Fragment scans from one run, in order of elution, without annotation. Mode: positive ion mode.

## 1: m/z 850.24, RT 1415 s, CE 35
<peaks>
295.33 / 28
545.71 / 31
585.91 / 28
674.58 / 38
728.27 / 100
729.32 / 37
805.74 / 36
814.66 / 32
822.39 / 30
829.05 / 52
</peaks>

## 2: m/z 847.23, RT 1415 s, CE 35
<peaks>
327.18 / 57
339.03 / 100
347.06 / 93
357.24 / 42
399.30 / 44
737.51 / 47
772.56 / 65
773.44 / 47
809.01 / 68
838.06 / 70
</peaks>

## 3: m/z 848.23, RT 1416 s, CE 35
<peaks>
338.89 / 100
340.08 / 47
347.25 / 90
348.16 / 61
389.21 / 62
413.08 / 24
509.13 / 22
667.06 / 26
760.83 / 22
829.92 / 28
</peaks>

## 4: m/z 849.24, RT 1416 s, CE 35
<peaks>
599.21 / 24
683.86 / 48
747.92 / 41
758.88 / 53
775.01 / 45
803.67 / 27
809.72 / 42
811.85 / 63
813.65 / 100
831.31 / 61
</peaks>

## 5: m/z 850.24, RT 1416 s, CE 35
<peaks>
347.25 / 90
415.79 / 65
561.23 / 51
608.96 / 65
763.18 / 46
768.72 / 53
807.37 / 35
813.94 / 76
832.42 / 100
837.86 / 34
</peaks>

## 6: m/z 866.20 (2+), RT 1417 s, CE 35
<peaks>
520.20 / 16
693.07 / 100
885.04 / 6
1230.89 / 13
</peaks>

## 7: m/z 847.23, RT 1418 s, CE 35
<peaks>
339.18 / 54
347.27 / 87
389.31 / 100
493.07 / 30
560.40 / 100
671.53 / 42
728.14 / 85
738.07 / 23
764.57 / 39
801.61 / 34
</peaks>

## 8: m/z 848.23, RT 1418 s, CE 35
<peaks>
338.95 / 42
340.10 / 29
347.14 / 100
348.11 / 55
389.95 / 29
491.09 / 19
509.26 / 19
672.10 / 20
753.45 / 31
830.18 / 34
</peaks>

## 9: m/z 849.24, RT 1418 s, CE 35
<peaks>
346.81 / 23
348.31 / 42
391.26 / 38
433.04 / 21
511.05 / 28
561.01 / 34
637.31 / 21
678.39 / 44
817.13 / 29
835.89 / 100
</peaks>

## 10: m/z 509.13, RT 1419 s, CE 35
<peaks>
333.15 / 25
347.09 / 100
</peaks>

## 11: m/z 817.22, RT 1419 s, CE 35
<peaks>
309.01 / 26
317.09 / 5
332.09 / 25
347.20 / 100
491.14 / 5
509.19 / 5
654.93 / 7
735.37 / 5
790.48 / 6
799.26 / 5
</peaks>

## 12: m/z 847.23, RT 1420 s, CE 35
<peaks>
339.22 / 38
347.12 / 100
473.15 / 9
491.10 / 14
501.24 / 11
685.03 / 11
687.45 / 8
715.43 / 9
758.94 / 10
763.92 / 22
</peaks>

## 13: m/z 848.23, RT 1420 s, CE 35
<peaks>
332.16 / 25
347.03 / 100
348.13 / 79
362.10 / 16
389.69 / 22
425.31 / 15
509.39 / 38
678.90 / 20
823.48 / 21
825.50 / 22
</peaks>

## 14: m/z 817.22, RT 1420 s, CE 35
<peaks>
291.13 / 6
309.07 / 28
332.08 / 18
347.18 / 100
743.12 / 6
</peaks>

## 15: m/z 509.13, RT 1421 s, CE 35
<peaks>
333.10 / 74
347.09 / 100
</peaks>

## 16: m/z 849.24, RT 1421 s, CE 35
<peaks>
349.24 / 48
467.05 / 38
508.99 / 38
510.92 / 44
687.18 / 56
718.98 / 48
734.05 / 56
798.35 / 100
803.02 / 44
831.14 / 52
</peaks>

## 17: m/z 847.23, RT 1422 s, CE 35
<peaks>
332.24 / 18
339.30 / 41
347.20 / 100
389.31 / 13
500.99 / 12
509.24 / 8
518.41 / 17
772.40 / 9
824.38 / 9
829.22 / 14
</peaks>

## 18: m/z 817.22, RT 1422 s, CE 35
<peaks>
309.03 / 24
331.96 / 19
347.06 / 100
391.21 / 10
509.04 / 8
655.28 / 7
686.91 / 6
734.47 / 5
743.39 / 8
799.22 / 7
</peaks>

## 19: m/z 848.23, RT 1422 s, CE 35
<peaks>
331.50 / 23
339.21 / 57
340.22 / 54
347.20 / 100
348.15 / 29
362.13 / 33
397.09 / 24
672.22 / 25
681.16 / 46
830.24 / 36
</peaks>

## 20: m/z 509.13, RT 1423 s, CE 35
<peaks>
333.10 / 100
347.10 / 46
</peaks>

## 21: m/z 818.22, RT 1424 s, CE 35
<peaks>
347.23 / 10
348.16 / 11
679.95 / 32
727.74 / 8
736.32 / 30
736.96 / 8
743.77 / 9
777.78 / 28
786.40 / 100
808.46 / 12
</peaks>

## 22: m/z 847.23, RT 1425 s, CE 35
<peaks>
314.31 / 5
339.04 / 39
347.08 / 100
501.01 / 6
509.31 / 5
684.93 / 8
757.92 / 5
</peaks>

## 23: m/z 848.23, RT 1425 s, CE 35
<peaks>
267.01 / 25
333.59 / 23
340.07 / 29
347.18 / 100
348.27 / 27
628.37 / 17
685.87 / 55
686.49 / 13
829.85 / 41
836.15 / 65
</peaks>

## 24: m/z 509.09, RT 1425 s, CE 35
<peaks>
333.10 / 100
347.07 / 23
</peaks>

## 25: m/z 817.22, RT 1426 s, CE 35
<peaks>
308.94 / 43
332.23 / 26
347.18 / 100
391.18 / 27
392.15 / 27
393.44 / 30
442.97 / 18
508.69 / 14
641.18 / 31
775.06 / 14
</peaks>

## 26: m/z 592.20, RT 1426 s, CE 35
<peaks>
177.12 / 30
344.09 / 100
</peaks>

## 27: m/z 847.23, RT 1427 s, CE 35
<peaks>
317.22 / 6
330.96 / 7
332.18 / 10
339.11 / 41
347.11 / 100
509.12 / 14
680.20 / 12
685.24 / 11
714.74 / 13
829.02 / 8
</peaks>

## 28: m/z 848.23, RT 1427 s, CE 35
<peaks>
339.16 / 10
346.98 / 100
348.28 / 43
492.23 / 11
510.27 / 9
672.29 / 13
680.99 / 28
684.79 / 25
686.16 / 11
797.36 / 33
</peaks>

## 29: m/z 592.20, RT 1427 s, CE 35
<peaks>
177.11 / 25
344.06 / 100
</peaks>

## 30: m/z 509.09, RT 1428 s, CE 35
<peaks>
333.10 / 100
347.04 / 52
</peaks>

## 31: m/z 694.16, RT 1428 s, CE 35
<peaks>
293.01 / 8
320.99 / 12
446.06 / 10
505.19 / 8
596.62 / 10
625.93 / 10
644.13 / 22
658.22 / 38
661.75 / 17
676.21 / 100
</peaks>

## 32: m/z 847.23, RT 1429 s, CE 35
<peaks>
332.20 / 44
338.99 / 90
347.24 / 61
389.02 / 40
394.17 / 47
517.96 / 48
680.12 / 58
685.17 / 100
715.72 / 35
828.92 / 57
</peaks>

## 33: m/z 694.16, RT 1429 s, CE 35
<peaks>
320.98 / 24
456.10 / 8
484.51 / 23
596.29 / 10
600.79 / 12
643.57 / 9
644.18 / 26
658.19 / 24
661.92 / 29
676.18 / 100
</peaks>

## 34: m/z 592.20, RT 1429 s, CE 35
<peaks>
177.13 / 28
344.11 / 100
</peaks>

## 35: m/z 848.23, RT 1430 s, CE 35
<peaks>
339.31 / 31
347.01 / 55
348.07 / 100
395.08 / 65
424.12 / 45
519.33 / 74
680.87 / 34
686.34 / 50
708.85 / 38
765.35 / 54
</peaks>

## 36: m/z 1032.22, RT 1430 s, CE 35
<peaks>
356.93 / 53
561.18 / 100
693.83 / 76
</peaks>

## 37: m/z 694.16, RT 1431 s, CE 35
<peaks>
321.06 / 19
455.43 / 17
475.59 / 15
484.87 / 18
537.16 / 19
617.75 / 17
644.17 / 15
658.10 / 46
675.54 / 37
676.20 / 100
</peaks>

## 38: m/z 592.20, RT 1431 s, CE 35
<peaks>
177.19 / 23
344.11 / 100
</peaks>

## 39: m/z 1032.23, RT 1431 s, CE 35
<peaks>
643.05 / 38
694.15 / 60
850.29 / 44
855.89 / 100
</peaks>

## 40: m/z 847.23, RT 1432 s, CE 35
<peaks>
291.00 / 22
394.12 / 97
490.09 / 20
491.94 / 74
518.10 / 100
548.33 / 26
680.04 / 44
685.08 / 41
800.42 / 25
824.00 / 22
</peaks>

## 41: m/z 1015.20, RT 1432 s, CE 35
<peaks>
453.08 / 55
668.21 / 100
721.13 / 98
868.20 / 33
</peaks>

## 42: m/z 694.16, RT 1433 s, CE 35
<peaks>
219.23 / 37
293.20 / 46
311.13 / 36
321.05 / 38
373.21 / 33
466.59 / 43
593.76 / 36
596.60 / 33
658.28 / 46
676.18 / 100
</peaks>

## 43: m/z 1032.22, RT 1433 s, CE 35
<peaks>
811.48 / 100
</peaks>

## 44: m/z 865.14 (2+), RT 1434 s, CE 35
<peaks>
441.63 / 13
645.46 / 23
654.48 / 26
671.01 / 29
685.22 / 12
689.17 / 57
833.49 / 100
847.26 / 9
1080.63 / 47
</peaks>

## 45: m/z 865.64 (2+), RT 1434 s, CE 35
<peaks>
617.03 / 30
657.26 / 24
689.02 / 100
693.41 / 33
703.45 / 62
787.46 / 24
833.55 / 22
1097.30 / 30
1100.23 / 46
1107.27 / 95
</peaks>

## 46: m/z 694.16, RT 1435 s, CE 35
<peaks>
292.88 / 19
321.27 / 24
466.62 / 25
485.06 / 25
529.46 / 17
600.29 / 19
625.99 / 24
644.05 / 26
675.12 / 17
676.17 / 100
</peaks>

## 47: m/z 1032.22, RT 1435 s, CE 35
<peaks>
892.28 / 100
</peaks>

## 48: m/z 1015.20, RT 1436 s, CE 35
<peaks>
673.53 / 100
960.51 / 71
</peaks>

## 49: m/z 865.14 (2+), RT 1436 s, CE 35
<peaks>
529.04 / 27
609.23 / 20
625.34 / 87
672.25 / 100
688.66 / 42
689.33 / 31
703.20 / 74
787.31 / 30
821.00 / 56
833.34 / 45
</peaks>

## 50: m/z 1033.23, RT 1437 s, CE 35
<peaks>
590.25 / 32
679.11 / 25
989.09 / 89
1016.05 / 100
</peaks>

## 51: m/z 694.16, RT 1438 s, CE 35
<peaks>
293.09 / 26
467.10 / 10
484.31 / 18
526.39 / 8
547.54 / 11
625.95 / 11
644.02 / 16
658.38 / 13
662.05 / 9
676.18 / 100
</peaks>

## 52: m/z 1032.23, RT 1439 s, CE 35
<peaks>
696.27 / 67
855.36 / 33
988.74 / 100
</peaks>

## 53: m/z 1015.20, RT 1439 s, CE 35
<peaks>
689.86 / 100
894.10 / 86
996.66 / 96
</peaks>

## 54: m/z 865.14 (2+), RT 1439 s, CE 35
<peaks>
289.35 / 27
431.56 / 24
689.22 / 25
703.30 / 20
744.25 / 23
754.23 / 78
772.48 / 31
789.64 / 59
833.37 / 100
847.13 / 35
</peaks>

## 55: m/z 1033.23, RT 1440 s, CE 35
<peaks>
687.07 / 42
825.25 / 100
</peaks>

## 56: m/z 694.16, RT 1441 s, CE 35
<peaks>
293.00 / 17
320.95 / 21
436.94 / 9
466.89 / 16
518.10 / 12
596.44 / 9
616.25 / 12
626.08 / 10
658.20 / 38
676.20 / 100
</peaks>

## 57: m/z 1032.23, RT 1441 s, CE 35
<peaks>
613.71 / 28
708.63 / 58
856.08 / 42
892.08 / 100
1000.66 / 11
</peaks>

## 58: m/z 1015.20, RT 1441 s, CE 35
<peaks>
575.04 / 32
674.15 / 100
844.45 / 97
</peaks>

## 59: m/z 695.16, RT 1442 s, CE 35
<peaks>
265.33 / 14
427.28 / 26
533.22 / 23
538.07 / 19
627.19 / 23
645.27 / 32
659.04 / 86
659.68 / 32
663.32 / 100
677.24 / 42
</peaks>

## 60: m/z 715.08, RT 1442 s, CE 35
<peaks>
367.13 / 25
409.03 / 35
450.84 / 14
468.71 / 11
480.70 / 12
522.81 / 12
540.88 / 30
582.95 / 64
594.75 / 19
654.72 / 100
</peaks>

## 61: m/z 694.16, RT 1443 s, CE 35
<peaks>
293.03 / 39
346.20 / 17
532.21 / 45
573.07 / 19
626.15 / 17
631.46 / 23
643.63 / 39
644.23 / 54
662.08 / 47
676.07 / 100
</peaks>

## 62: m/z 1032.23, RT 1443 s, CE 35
<peaks>
516.26 / 37
592.40 / 9
838.49 / 48
1005.15 / 100
1013.65 / 15
</peaks>

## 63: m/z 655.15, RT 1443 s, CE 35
<peaks>
331.10 / 4
347.07 / 100
523.02 / 35
</peaks>

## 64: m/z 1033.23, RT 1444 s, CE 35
<peaks>
499.24 / 14
694.23 / 51
755.10 / 100
848.11 / 46
980.83 / 40
</peaks>

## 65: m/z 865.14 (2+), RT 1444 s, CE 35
<peaks>
343.49 / 26
417.36 / 30
507.26 / 35
527.27 / 16
557.48 / 18
684.76 / 26
689.19 / 24
766.94 / 28
842.59 / 53
843.44 / 100
</peaks>

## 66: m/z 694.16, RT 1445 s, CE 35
<peaks>
213.30 / 37
321.07 / 100
484.88 / 40
536.11 / 40
537.18 / 32
596.49 / 40
635.02 / 64
661.89 / 74
675.14 / 36
676.25 / 55
</peaks>

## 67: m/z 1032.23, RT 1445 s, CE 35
<peaks>
319.13 / 11
692.75 / 61
858.87 / 47
966.12 / 100
998.37 / 24
1014.46 / 29
1015.86 / 34
</peaks>

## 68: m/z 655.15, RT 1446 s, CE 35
<peaks>
331.15 / 5
332.19 / 4
347.07 / 100
523.11 / 31
</peaks>

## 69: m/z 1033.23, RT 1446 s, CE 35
<peaks>
496.42 / 25
693.31 / 21
853.50 / 100
989.30 / 8
1014.65 / 29
</peaks>

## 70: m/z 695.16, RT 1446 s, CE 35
<peaks>
389.29 / 22
403.24 / 13
446.19 / 14
537.95 / 44
635.28 / 13
641.33 / 17
659.30 / 100
660.03 / 23
663.09 / 44
677.12 / 86
</peaks>

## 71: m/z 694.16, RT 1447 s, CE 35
<peaks>
446.41 / 42
485.00 / 36
519.32 / 23
536.32 / 65
626.42 / 59
644.20 / 33
648.22 / 24
662.21 / 71
666.55 / 38
676.21 / 100
</peaks>

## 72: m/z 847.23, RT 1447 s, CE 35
<peaks>
321.08 / 7
332.14 / 17
338.56 / 5
339.20 / 9
347.16 / 100
389.17 / 27
491.21 / 6
508.95 / 9
828.78 / 8
</peaks>

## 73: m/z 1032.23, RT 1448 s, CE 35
<peaks>
454.10 / 23
528.26 / 20
593.32 / 100
600.20 / 16
707.17 / 31
708.62 / 19
820.69 / 38
855.89 / 53
962.57 / 64
986.11 / 18
</peaks>

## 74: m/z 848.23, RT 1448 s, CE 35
<peaks>
332.10 / 9
333.07 / 9
339.11 / 9
347.14 / 100
348.17 / 69
389.04 / 8
390.15 / 19
482.88 / 8
492.11 / 9
830.20 / 7
</peaks>

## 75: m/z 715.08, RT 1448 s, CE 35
<peaks>
367.16 / 24
409.04 / 43
450.87 / 20
468.68 / 13
522.66 / 13
540.83 / 31
550.76 / 16
582.87 / 83
594.64 / 12
654.73 / 100
</peaks>

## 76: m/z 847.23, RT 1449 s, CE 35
<peaks>
332.20 / 10
338.36 / 5
339.14 / 11
347.07 / 100
389.24 / 20
491.07 / 13
509.10 / 13
829.09 / 10
</peaks>

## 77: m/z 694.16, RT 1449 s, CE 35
<peaks>
320.76 / 52
518.36 / 35
536.61 / 34
537.24 / 82
625.93 / 31
644.34 / 32
660.83 / 37
662.14 / 100
675.56 / 34
676.30 / 59
</peaks>

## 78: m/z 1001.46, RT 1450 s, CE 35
<peaks>
677.25 / 39
698.43 / 41
802.95 / 25
891.40 / 59
908.54 / 91
957.65 / 100
976.11 / 98
983.53 / 59
</peaks>

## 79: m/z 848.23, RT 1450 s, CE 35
<peaks>
332.16 / 21
338.96 / 14
340.12 / 14
347.14 / 89
348.14 / 100
389.15 / 26
390.28 / 19
492.39 / 9
510.31 / 11
829.98 / 22
</peaks>

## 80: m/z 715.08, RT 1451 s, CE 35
<peaks>
333.18 / 11
367.13 / 18
409.06 / 55
450.79 / 12
468.47 / 13
480.76 / 9
540.67 / 47
582.82 / 68
594.81 / 10
654.76 / 100
</peaks>

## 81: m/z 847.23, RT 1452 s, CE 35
<peaks>
321.07 / 8
332.00 / 15
339.00 / 17
347.13 / 100
389.02 / 21
482.72 / 6
491.24 / 12
509.14 / 9
758.55 / 6
829.01 / 12
</peaks>

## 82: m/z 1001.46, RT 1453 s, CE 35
<peaks>
446.44 / 68
597.38 / 21
615.32 / 68
644.19 / 28
646.49 / 100
864.65 / 63
946.03 / 33
957.48 / 17
969.36 / 45
983.38 / 50
</peaks>

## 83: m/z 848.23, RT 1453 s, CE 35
<peaks>
288.98 / 13
332.27 / 13
339.41 / 32
347.08 / 86
348.16 / 100
389.04 / 14
389.90 / 13
509.99 / 23
794.13 / 17
813.71 / 23
</peaks>

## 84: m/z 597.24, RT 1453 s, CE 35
<peaks>
246.98 / 59
309.51 / 19
331.14 / 34
346.98 / 70
349.26 / 100
415.72 / 17
424.00 / 24
434.40 / 24
568.88 / 17
584.82 / 71
</peaks>

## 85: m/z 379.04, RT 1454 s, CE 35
<peaks>
310.08 / 40
310.97 / 100
</peaks>

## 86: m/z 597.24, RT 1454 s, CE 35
<peaks>
247.16 / 59
329.26 / 37
330.23 / 75
346.96 / 54
347.99 / 100
349.21 / 85
558.71 / 39
561.40 / 53
569.15 / 49
577.11 / 65
</peaks>

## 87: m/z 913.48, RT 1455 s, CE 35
<peaks>
518.49 / 22
555.26 / 55
575.30 / 19
599.77 / 36
639.40 / 7
734.46 / 22
736.72 / 29
797.05 / 100
863.36 / 16
895.80 / 11
</peaks>

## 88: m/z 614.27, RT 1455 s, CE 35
<peaks>
389.09 / 11
402.85 / 14
421.13 / 10
424.30 / 11
424.92 / 100
449.11 / 55
531.56 / 11
570.92 / 10
596.02 / 37
596.76 / 43
</peaks>

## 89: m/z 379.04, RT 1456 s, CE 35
<peaks>
310.01 / 31
310.96 / 100
</peaks>

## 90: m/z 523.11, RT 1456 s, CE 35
<peaks>
347.10 / 100
</peaks>

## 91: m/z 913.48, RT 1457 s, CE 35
<peaks>
429.32 / 27
554.22 / 37
589.47 / 5
637.35 / 22
647.17 / 27
720.81 / 22
723.20 / 7
790.87 / 48
831.37 / 34
855.08 / 100
</peaks>

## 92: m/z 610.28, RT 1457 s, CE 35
<peaks>
195.15 / 16
365.40 / 10
366.26 / 15
397.27 / 59
398.24 / 93
437.18 / 11
448.17 / 57
449.16 / 100
577.75 / 12
578.36 / 24
</peaks>

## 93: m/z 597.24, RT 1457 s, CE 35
<peaks>
213.14 / 34
246.86 / 11
313.35 / 10
347.03 / 14
349.15 / 100
417.00 / 13
507.23 / 16
547.39 / 14
569.29 / 13
579.24 / 35
</peaks>

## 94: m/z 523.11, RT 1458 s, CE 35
<peaks>
347.06 / 100
</peaks>

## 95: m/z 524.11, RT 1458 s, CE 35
<peaks>
347.08 / 71
348.08 / 100
</peaks>

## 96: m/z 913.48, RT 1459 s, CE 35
<peaks>
517.26 / 23
589.58 / 36
723.13 / 20
729.21 / 26
736.97 / 36
740.31 / 18
766.00 / 27
833.51 / 21
866.43 / 100
878.15 / 21
</peaks>

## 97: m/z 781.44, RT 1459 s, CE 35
<peaks>
279.26 / 37
508.04 / 46
605.24 / 46
627.94 / 100
719.31 / 26
721.12 / 33
742.69 / 56
749.44 / 31
753.35 / 23
763.08 / 63
</peaks>

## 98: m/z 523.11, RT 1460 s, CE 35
<peaks>
347.09 / 100
</peaks>

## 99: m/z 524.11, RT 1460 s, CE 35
<peaks>
347.08 / 40
348.10 / 100
</peaks>

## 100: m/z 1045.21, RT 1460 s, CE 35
<peaks>
527.03 / 30
813.40 / 78
915.41 / 55
990.75 / 60
1012.67 / 57
1015.81 / 100
1016.44 / 82
1033.13 / 80
</peaks>

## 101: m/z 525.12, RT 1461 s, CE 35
<peaks>
347.17 / 68
348.15 / 100
349.10 / 80
</peaks>

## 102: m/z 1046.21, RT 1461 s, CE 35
<peaks>
525.83 / 61
555.29 / 74
831.16 / 39
878.07 / 100
984.46 / 20
1028.18 / 83
</peaks>

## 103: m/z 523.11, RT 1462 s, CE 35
<peaks>
347.10 / 100
</peaks>

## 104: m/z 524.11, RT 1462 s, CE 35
<peaks>
347.09 / 100
348.10 / 81
</peaks>

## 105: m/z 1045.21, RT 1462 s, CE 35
<peaks>
630.03 / 11
784.41 / 22
869.10 / 12
1010.89 / 100
</peaks>

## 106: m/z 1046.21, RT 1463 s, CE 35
<peaks>
427.01 / 9
609.54 / 7
797.90 / 10
917.60 / 24
964.32 / 8
997.43 / 29
1011.88 / 100
1028.53 / 25
</peaks>

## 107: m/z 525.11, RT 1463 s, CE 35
<peaks>
347.08 / 55
348.08 / 73
349.08 / 100
</peaks>

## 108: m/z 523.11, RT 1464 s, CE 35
<peaks>
347.07 / 100
</peaks>

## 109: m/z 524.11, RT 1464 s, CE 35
<peaks>
347.06 / 57
348.08 / 100
</peaks>

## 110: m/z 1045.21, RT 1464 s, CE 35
<peaks>
719.95 / 48
867.04 / 52
877.75 / 100
</peaks>

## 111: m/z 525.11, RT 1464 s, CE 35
<peaks>
347.08 / 68
348.11 / 100
349.10 / 97
</peaks>

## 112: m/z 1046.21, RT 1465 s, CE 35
<peaks>
608.48 / 21
945.59 / 100
1014.11 / 65
1028.27 / 26
</peaks>

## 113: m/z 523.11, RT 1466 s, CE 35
<peaks>
347.11 / 100
</peaks>

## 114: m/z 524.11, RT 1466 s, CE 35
<peaks>
347.08 / 40
348.07 / 100
</peaks>

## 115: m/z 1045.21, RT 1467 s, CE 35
<peaks>
550.47 / 25
687.07 / 20
777.42 / 39
896.26 / 32
898.05 / 100
995.46 / 63
1027.67 / 42
</peaks>

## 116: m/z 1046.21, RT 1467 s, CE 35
<peaks>
672.65 / 39
720.85 / 24
927.19 / 22
990.92 / 100
</peaks>

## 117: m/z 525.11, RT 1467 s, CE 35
<peaks>
347.13 / 58
348.13 / 80
349.12 / 100
</peaks>

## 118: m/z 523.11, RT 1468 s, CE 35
<peaks>
347.07 / 100
</peaks>

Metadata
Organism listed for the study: Spinacia oleracea
Acquired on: LTQ-FT (Thermo Fisher Scientific)
Sample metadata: tissue: leaf; organism: Spinacia oleracea; cultivar: Wasesaradaakari
Data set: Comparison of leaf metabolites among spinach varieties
